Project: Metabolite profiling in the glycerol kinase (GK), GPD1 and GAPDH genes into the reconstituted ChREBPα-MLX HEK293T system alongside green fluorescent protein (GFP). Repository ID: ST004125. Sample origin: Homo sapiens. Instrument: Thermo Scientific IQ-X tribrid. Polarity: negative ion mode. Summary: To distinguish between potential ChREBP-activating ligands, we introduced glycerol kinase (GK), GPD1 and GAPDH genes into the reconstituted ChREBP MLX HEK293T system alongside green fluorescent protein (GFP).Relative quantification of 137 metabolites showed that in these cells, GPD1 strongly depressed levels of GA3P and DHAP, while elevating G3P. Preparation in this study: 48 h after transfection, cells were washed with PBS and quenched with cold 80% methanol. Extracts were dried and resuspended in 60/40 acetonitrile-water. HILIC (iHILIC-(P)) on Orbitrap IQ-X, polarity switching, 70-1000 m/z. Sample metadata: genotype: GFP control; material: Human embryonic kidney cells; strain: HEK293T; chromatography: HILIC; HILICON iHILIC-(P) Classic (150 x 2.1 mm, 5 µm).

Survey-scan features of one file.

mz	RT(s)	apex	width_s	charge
89.024	571	3.9e6	6	-
285.073	571	1.4e6	9	1
112.052	571	9.6e5	12	-
128.035	571	7.1e5	59	-
184.985	574	1.6e6	9	1
489.076	574	8.9e5	6	1
94.981	574	4.8e5	6	1
205.035	575	3.6e5	6	1
236.023	575	2.3e5	8	1
401.050	577	1.6e6	6	1
282.953	577	9.3e5	6	1
154.965	577	2.3e5	6	-
96.960	578	7.1e6	6	1
96.960	582	6.5e6	6	1
194.927	582	4.8e6	9	-
196.923	582	4.3e5	9	-
588.074	583	3.3e5	8	1
96.960	585	5.8e6	5	-
173.009	589	6.4e6	9	1
129.019	589	4.9e6	9	1
85.030	589	2.0e6	6	1
261.073	589	9.5e5	9	1
85.029	592	1.3e6	11	1
247.057	592	3.8e5	8	1
229.046	592	3.3e5	8	1
611.144	594	2.2e6	8	1
305.069	594	9.6e5	8	2
191.019	600	2.4e7	11	1
111.009	600	7.2e6	8	1
87.009	600	7.3e5	6	1
212.989	600	3.9e5	8	1
294.993	600	2.8e5	14	1
89.024	606	1.9e6	6	-
482.961	609	2.5e6	9	1
504.930	609	8.1e5	9	1
251.962	609	7.0e5	9	2
442.017	609	3.4e5	8	1
604.069	611	4.3e5	8	1
117.019	624	6.1e5	8	1
338.988	628	4.2e6	9	1
173.009	628	1.0e6	9	1
96.970	628	7.2e5	31	-
168.991	628	6.0e5	9	1
481.977	630	7.9e5	9	1
251.470	630	3.0e5	8	2
204.033	635	1.0e6	11	1
248.023	635	8.8e5	11	1
126.056	635	2.5e5	11	1
96.970	638	5.4e5	8	-
422.087	638	2.1e5	8	1
89.024	639	3.0e6	6	-
368.999	639	2.4e5	9	1
579.026	646	1.0e6	9	1
237.007	647	2.3e5	8	1
89.024	652	3.2e6	6	1
521.982	657	1.4e6	9	1
543.952	657	5.5e5	9	1
271.473	657	2.3e5	8	2
78.959	657	2.2e5	61	-
89.024	658	3.3e6	9	-
112.052	660	6.8e5	27	-
89.024	665	3.4e6	8	-
94.981	665	1.0e6	38	-
112.052	668	7.2e5	63	-
96.970	668	5.3e5	11	-
194.906	668	2.8e5	32	-
74.025	669	2.2e5	254	1
89.024	674	3.5e6	24	-
94.980	676	1.2e6	24	-
96.970	676	5.1e5	6	-
114.056	682	5.2e5	6	-
112.937	682	2.3e5	8	-
96.970	684	5.0e5	38	-
88.040	687	2.4e5	8	-
89.024	690	3.4e6	6	-
94.981	690	1.2e6	6	-
131.082	690	2.4e5	6	1
191.020	695	9.2e5	12	1
111.009	696	3.0e5	12	1
320.062	698	9.1e6	9	1
302.051	698	8.3e6	9	1
240.051	698	1.5e6	9	1
159.527	698	6.6e5	9	2
216.051	698	2.3e5	9	1
89.024	704	3.1e6	9	-
114.056	715	5.3e5	14	-
128.035	717	4.4e5	6	-
96.970	725	4.2e5	14	-
112.052	726	6.4e5	6	-
114.056	728	5.2e5	19	-
94.980	730	1.2e6	75	-
128.035	730	4.6e5	8	-
76.970	730	2.3e5	186	-
88.040	734	2.4e5	8	-
89.024	738	3.2e6	6	-
114.056	738	4.6e5	10	-
96.970	738	4.0e5	14	-
112.052	739	6.6e5	16	-
191.019	743	1.2e6	6	1
238.891	743	7.8e5	8	-
194.906	743	3.4e5	10	-
111.009	743	2.2e5	6	-
96.970	746	3.8e5	6	-
145.098	757	6.0e6	13	1
89.024	760	2.9e6	6	-
96.970	768	3.5e5	8	-
88.040	768	2.3e5	8	-
112.051	771	6.6e5	14	-
89.024	777	3.1e6	6	-
94.981	777	1.2e6	6	-
173.104	779	1.1e6	14	1
131.082	779	2.3e5	14	1
88.040	785	2.2e5	11	-
89.024	787	2.6e6	6	-
94.981	787	9.9e5	6	-
89.024	793	3.2e6	32	-
114.056	793	4.7e5	27	-
96.970	798	3.4e5	6	-
128.035	804	4.0e5	6	-
112.052	806	6.7e5	69	-
114.056	809	4.2e5	6	-
114.056	819	4.2e5	6	-
96.970	819	3.3e5	13	-
76.970	821	2.2e5	6	-
89.024	822	3.1e6	11	-
114.056	832	4.4e5	16	-
128.035	832	4.0e5	6	-
94.981	835	1.1e6	6	-
89.024	837	3.0e6	44	-
96.970	837	3.3e5	60	-
112.052	850	5.7e5	6	-
116.960	853	2.8e5	6	-
114.056	855	4.2e5	6	-
94.993	861	2.3e5	175	-
116.960	868	3.2e5	6	1
89.024	871	2.9e6	6	-
112.052	871	6.3e5	16	-
94.993	872	2.2e5	6	-
112.052	877	6.0e5	15	-
116.959	879	4.0e5	19	-
559.814	895	2.8e5	12	1
228.932	896	5.4e6	18	1
162.960	896	4.2e6	18	1
188.939	896	3.2e6	20	1
122.968	896	3.2e6	21	1
100.986	896	2.3e6	28	1
268.924	896	2.0e6	17	1
166.957	896	1.6e6	21	1
612.796	896	8.8e5	12	1
506.832	896	7.6e5	15	1
546.824	896	5.3e5	14	1
824.724	896	4.7e5	12	1
718.760	896	4.6e5	11	1
204.970	896	4.5e5	18	1
293.919	896	3.6e5	17	1
187.955	896	3.6e5	18	1
270.942	896	3.4e5	17	1
140.978	896	3.3e5	20	-
665.778	896	3.2e5	11	1
184.968	896	3.1e5	20	1
632.792	896	2.8e5	11	1
685.775	896	2.7e5	11	1
579.810	896	2.2e5	11	1
334.896	898	3.5e6	15	1
400.868	898	3.3e6	15	1
294.903	898	2.9e6	15	1
347.886	898	1.5e6	12	1
367.882	898	1.5e6	12	1
440.860	898	1.2e6	15	1
310.935	898	2.8e5	17	-
359.891	898	2.8e5	15	1
253.927	898	2.5e5	18	1
277.925	898	2.5e5	17	-
227.948	898	2.1e5	18	1
840.698	901	2.3e5	7	1
620.783	901	2.2e5	7	1
355.873	902	6.6e5	9	1
408.855	902	6.3e5	10	1
375.868	902	5.5e5	9	1
522.806	902	3.8e5	10	1
628.770	902	3.6e5	9	1
562.798	902	2.7e5	10	1
734.734	902	2.2e5	7	1
416.842	904	1.3e6	9	1
456.834	904	5.8e5	10	1
144.975	904	4.7e5	29	1
310.877	905	1.7e6	12	1
350.870	905	1.4e6	10	1
363.860	905	3.8e5	7	1
424.829	905	3.4e5	7	1
644.744	905	2.6e5	9	1
578.772	905	2.3e5	9	1
383.856	905	2.2e5	9	1
244.906	907	2.5e6	12	1
432.815	907	9.9e5	9	1
472.808	907	4.7e5	9	1
538.779	907	3.4e5	9	1
371.846	907	2.4e5	7	1
204.913	908	3.1e6	13	1
138.941	908	1.6e6	9	1
326.851	908	1.3e6	10	1
366.844	908	9.3e5	9	1
178.934	908	5.8e5	13	-
488.782	908	3.7e5	9	1
554.753	908	3.2e5	7	1
448.789	910	7.1e5	7	1
382.818	910	7.1e5	9	1
504.756	910	3.0e5	8	1
570.727	910	2.6e5	7	-
260.880	911	2.0e6	11	1
182.931	911	1.2e6	15	1
342.825	911	1.1e6	9	1
464.763	911	5.4e5	9	1
520.730	911	2.3e5	8	-
220.887	913	3.6e6	12	1
160.949	913	1.5e6	19	1
276.854	913	1.5e6	11	1
398.792	913	5.3e5	9	1
480.737	913	3.6e5	9	1
320.843	913	2.3e5	11	-
358.799	914	7.0e5	9	1
72.970	914	4.3e5	9	-
414.766	914	3.1e5	11	-
236.861	916	2.3e6	12	1
198.905	916	1.3e6	14	1
154.915	916	9.8e5	9	1
292.828	916	5.8e5	11	1
374.773	916	3.0e5	11	1
336.817	916	2.8e5	11	1
496.711	916	2.4e5	9	1
116.959	920	4.1e6	20	1
72.970	922	6.4e5	14	-
94.981	924	7.3e5	6	-
122.967	927	3.2e5	7	-
112.052	933	6.1e5	21	-
112.052	942	6.2e5	39	1
116.959	948	7.8e5	26	-
114.056	950	3.6e5	39	-
114.056	958	3.5e5	7	1
100.985	972	7.3e5	7	-
116.959	972	6.4e5	39	-
122.967	972	2.6e5	7	-
112.052	989	5.9e5	26	-
94.993	994	2.3e5	7	-
116.959	1008	4.2e5	13	-
112.052	1012	5.8e5	33	-
94.980	1020	1.2e6	103	-
94.993	1025	2.4e5	7	-
94.981	1026	1.2e6	7	-
94.993	1031	2.4e5	46	-
76.970	1038	2.2e5	158	-
112.052	1039	5.5e5	18	-
89.024	1044	2.3e6	121	-
112.052	1054	5.3e5	7	-
112.052	1067	5.0e5	7	-
112.052	1077	5.2e5	7	-
